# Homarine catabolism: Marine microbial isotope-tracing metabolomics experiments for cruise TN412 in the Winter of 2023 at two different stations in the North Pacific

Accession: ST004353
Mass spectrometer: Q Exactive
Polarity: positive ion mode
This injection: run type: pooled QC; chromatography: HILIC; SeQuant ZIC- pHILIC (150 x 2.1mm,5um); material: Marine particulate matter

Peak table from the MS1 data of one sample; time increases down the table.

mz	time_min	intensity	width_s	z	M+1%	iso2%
77.039	17.65	3.4e4	10	-	-	-
69.045	17.65	2.7e4	14	-	-	-
112.087	17.65	2.4e4	43	-	-	-
95.050	17.67	1.5e5	51	-	-	-
100.076	17.67	1.5e5	19	1	12	-
124.087	17.69	1.0e5	4	-	-	-
282.030	17.69	8.1e4	42	-	-	-
80.050	17.69	8.1e4	142	-	-	-
97.040	17.69	4.7e4	25	-	-	-
96.056	17.69	3.4e4	24	-	-	-
70.066	17.72	9.1e4	87	-	-	-
255.019	17.73	2.7e4	18	-	-	-
112.051	17.73	2.6e4	15	-	-	-
96.081	17.75	5.6e4	80	-	-	-
220.134	17.75	4.9e4	282	-	-	-
324.077	17.75	3.8e4	68	-	-	-
95.050	17.78	1.8e5	14	1	9	-
75.100	17.78	5.5e4	416	-	-	-
93.070	17.78	5.4e4	196	-	-	-
162.907	17.78	3.9e4	12	-	-	-
193.095	17.80	4.0e4	160	-	-	-
184.889	17.81	4.5e4	20	-	-	-
62.983	17.84	1.8e5	68	-	-	-
89.108	17.87	3.1e4	46	-	-	-
212.033	17.89	3.1e4	105	-	-	-
123.041	17.94	2.0e5	161	-	-	-
294.952	17.94	1.2e5	162	-	-	-
135.102	17.94	4.7e4	381	-	-	-
124.087	17.95	1.1e5	19	-	-	-
203.956	17.95	4.7e4	119	-	-	-
105.045	17.95	2.6e4	34	-	-	-
313.997	17.98	4.3e4	143	-	-	-
124.041	17.98	3.5e4	28	-	-	-
124.087	18.08	1.1e5	14	-	-	-
120.024	18.08	8.4e4	59	-	-	-
77.039	18.08	4.0e4	38	-	-	-
180.898	18.08	3.0e4	13	-	-	-
215.164	18.08	2.4e4	18	-	-	-
170.068	18.09	3.6e4	15	-	-	-
158.916	18.09	2.8e4	12	-	-	-
334.944	18.09	2.4e4	45	-	-	-
339.264	18.11	3.5e4	99	-	-	-
257.968	18.11	2.3e4	95	-	-	-
75.056	18.17	2.0e5	53	-	-	-
374.904	18.22	3.0e4	53	-	-	-
236.897	18.25	2.4e4	52	-	-	-
60.058	18.28	2.2e4	29	-	-	-
95.050	18.31	1.9e5	45	-	-	-
102.092	18.31	1.4e5	33	-	-	-
234.918	18.31	5.3e4	118	-	-	-
85.052	18.31	2.5e4	10	-	-	-
142.939	18.33	1.1e5	45	-	-	-
112.062	18.33	1.0e5	17	-	-	-
124.087	18.33	1.0e5	6	-	-	-
102.013	18.33	4.7e4	45	-	-	-
123.056	18.33	3.9e4	41	-	-	-
100.076	18.35	1.5e5	50	-	-	-
144.928	18.35	1.1e5	136	-	-	-
120.024	18.35	9.5e4	11	-	-	-
362.898	18.35	3.0e4	43	-	-	-
122.007	18.36	4.8e4	126	-	-	-
226.937	18.36	2.2e4	68	-	-	-
171.960	18.36	2.2e4	96	-	-	-
268.894	18.38	5.9e4	112	-	-	-
140.986	18.38	2.8e4	8	-	-	-
129.077	18.39	3.3e4	125	-	-	-
124.087	18.44	1.1e5	8	-	-	-
82.014	18.44	2.5e4	75	-	-	-
202.922	18.46	1.5e5	131	-	-	-
218.896	18.49	2.4e4	64	-	-	-
147.113	18.52	1.4e5	23	-	-	-
130.087	18.52	8.5e4	26	-	-	-
120.973	18.52	4.0e4	117	-	-	-
274.994	18.52	2.5e4	12	-	-	-
209.013	18.53	2.4e4	49	-	-	-
91.030	18.55	2.5e4	41	-	-	-
191.077	18.57	3.6e4	20	-	-	-
77.039	18.58	4.0e4	25	-	-	-
169.095	18.60	2.8e4	16	-	-	-
136.950	18.61	5.5e4	52	-	-	-
186.944	18.61	4.6e4	122	-	-	-
84.081	18.61	4.1e4	27	-	-	-
156.991	18.63	5.1e4	61	-	-	-
222.950	18.63	2.6e4	32	-	-	-
158.986	18.63	2.5e4	60	-	-	-
162.929	18.64	1.5e5	136	-	-	-
96.958	18.64	1.1e5	142	-	-	-
297.960	18.64	5.9e4	111	-	-	-
164.971	18.64	4.4e4	45	-	-	-
210.930	18.64	3.4e4	43	-	-	-
60.058	18.64	2.4e4	12	-	-	-
142.948	18.66	2.2e4	12	-	-	-
207.018	18.68	5.3e4	53	-	-	-
193.002	18.71	6.2e4	52	-	-	-
178.986	18.72	7.3e4	60	-	-	-
115.965	18.74	4.0e4	56	-	-	-
208.935	18.75	8.5e4	45	-	-	-
166.966	18.75	2.4e4	59	-	-	-
214.984	18.77	4.3e4	49	-	-	-
216.980	18.77	2.3e4	36	-	-	-
200.968	18.79	5.6e4	40	-	-	-
111.067	18.79	4.2e4	316	-	-	-
60.058	18.79	2.3e4	4	-	-	-
202.964	18.80	2.3e4	38	-	-	-
186.953	18.82	6.9e4	51	-	-	-
77.039	18.83	3.2e4	6	-	-	-
230.917	18.85	5.9e4	50	-	-	-
139.988	18.87	9.4e4	55	-	-	-
169.002	18.88	2.2e4	52	-	-	-
214.940	18.90	3.0e4	29	-	-	-
141.984	18.91	4.1e4	46	-	-	-
273.960	18.91	3.3e4	63	-	-	-
216.096	18.93	4.2e4	9	-	-	-
180.982	18.93	3.4e4	53	-	-	-
354.099	18.93	2.3e4	50	-	-	-
128.082	18.93	2.3e4	93	-	-	-
367.094	18.94	1.9e5	77	1	7	-
296.926	18.94	5.7e4	95	-	-	-
274.944	18.94	3.6e4	80	-	-	-
180.964	18.96	6.1e4	62	-	-	-
188.948	18.96	3.2e4	40	-	-	-
194.998	18.96	2.5e4	19	-	-	-
124.041	18.98	2.9e4	12	-	-	-
174.947	18.98	2.4e4	71	-	-	-
218.949	18.99	7.2e4	81	-	-	-
60.058	19.02	2.3e4	17	-	-	-
158.165	19.07	2.2e4	197	-	-	-
341.862	19.10	5.4e4	18	-	-	-
382.889	19.10	4.8e4	14	-	-	-
306.852	19.12	1.7e5	20	-	-	-
299.902	19.12	4.7e4	14	-	-	-
322.826	19.12	3.0e4	18	-	-	-
381.854	19.12	2.4e4	17	-	-	-
366.832	19.12	2.2e4	18	-	-	-
360.907	19.13	1.1e5	15	-	-	-
546.752	19.13	6.6e4	12	-	-	-
176.093	19.13	4.9e4	346	-	-	-
300.844	19.13	4.8e4	19	-	-	-
367.866	19.13	3.3e4	21	-	-	-
325.885	19.13	2.5e4	16	-	-	-
140.021	19.13	2.3e4	19	-	-	-
319.880	19.15	4.4e4	15	-	-	-
77.039	19.15	3.6e4	23	-	-	-
776.739	19.15	3.2e4	9	-	-	-
560.799	19.15	2.4e4	9	-	-	-
536.841	19.15	2.4e4	12	-	-	-
285.964	19.15	2.3e4	12	-	-	-
568.733	19.15	2.3e4	13	-	-	-
519.815	19.17	1.8e5	11	-	-	-
279.915	19.17	1.7e5	16	-	-	-
524.770	19.17	1.1e5	12	-	-	-
259.937	19.17	6.3e4	12	-	-	-
497.832	19.17	5.5e4	10	-	-	-
278.862	19.17	5.0e4	15	-	-	-
328.834	19.17	4.9e4	22	-	-	-
541.796	19.17	3.7e4	11	-	-	-
307.946	19.17	3.5e4	18	-	-	-
345.884	19.17	3.3e4	16	-	-	-
303.915	19.17	3.2e4	13	-	-	-
561.783	19.17	3.1e4	10	-	-	-
335.910	19.17	2.7e4	13	-	-	-
781.695	19.17	2.5e4	6	-	-	-
75.056	19.18	2.1e5	45	-	-	-
325.897	19.18	8.3e4	16	-	-	-
316.928	19.18	6.1e4	15	-	-	-
321.884	19.18	4.2e4	16	-	-	-
363.844	19.18	4.2e4	19	-	-	-
556.828	19.18	3.0e4	11	-	-	-
264.893	19.18	2.9e4	17	-	-	-
535.780	19.18	2.8e4	10	-	-	-
362.812	19.18	2.2e4	17	-	-	-
347.879	19.20	2.9e4	19	-	-	-
326.839	19.20	2.9e4	20	-	-	-
495.849	19.20	2.5e4	21	-	-	-
337.890	19.20	2.4e4	15	-	-	-
124.087	19.21	1.1e5	75	-	-	-
502.787	19.21	4.0e4	11	-	-	-
394.906	19.21	2.7e4	15	-	-	-
399.862	19.21	2.5e4	18	-	-	-
303.903	19.21	2.3e4	20	-	-	-
92.038	19.23	2.0e5	40	-	-	-
362.910	19.23	3.0e4	16	-	-	-
95.050	19.24	1.8e5	35	-	-	-
404.819	19.24	2.7e4	21	-	-	-
410.822	19.24	2.2e4	17	-	-	-
60.058	19.27	3.4e4	17	-	-	-
60.065	19.29	9.2e4	95	-	-	-
100.076	19.31	1.3e5	37	-	-	-
111.056	19.32	4.2e4	416	-	-	-
91.030	19.32	2.3e4	25	-	-	-
112.051	19.34	2.6e4	13	-	-	-
240.957	19.34	2.3e4	42	-	-	-
176.116	19.35	9.5e4	22	-	-	-
223.097	19.35	4.1e4	196	-	-	-
197.101	19.35	3.1e4	18	-	-	-
123.067	19.39	4.6e4	203	-	-	-
152.047	19.39	4.3e4	459	-	-	-
124.041	19.39	3.0e4	27	-	-	-
88.051	19.39	2.8e4	258	-	-	-
95.050	19.42	1.9e5	12	-	-	-
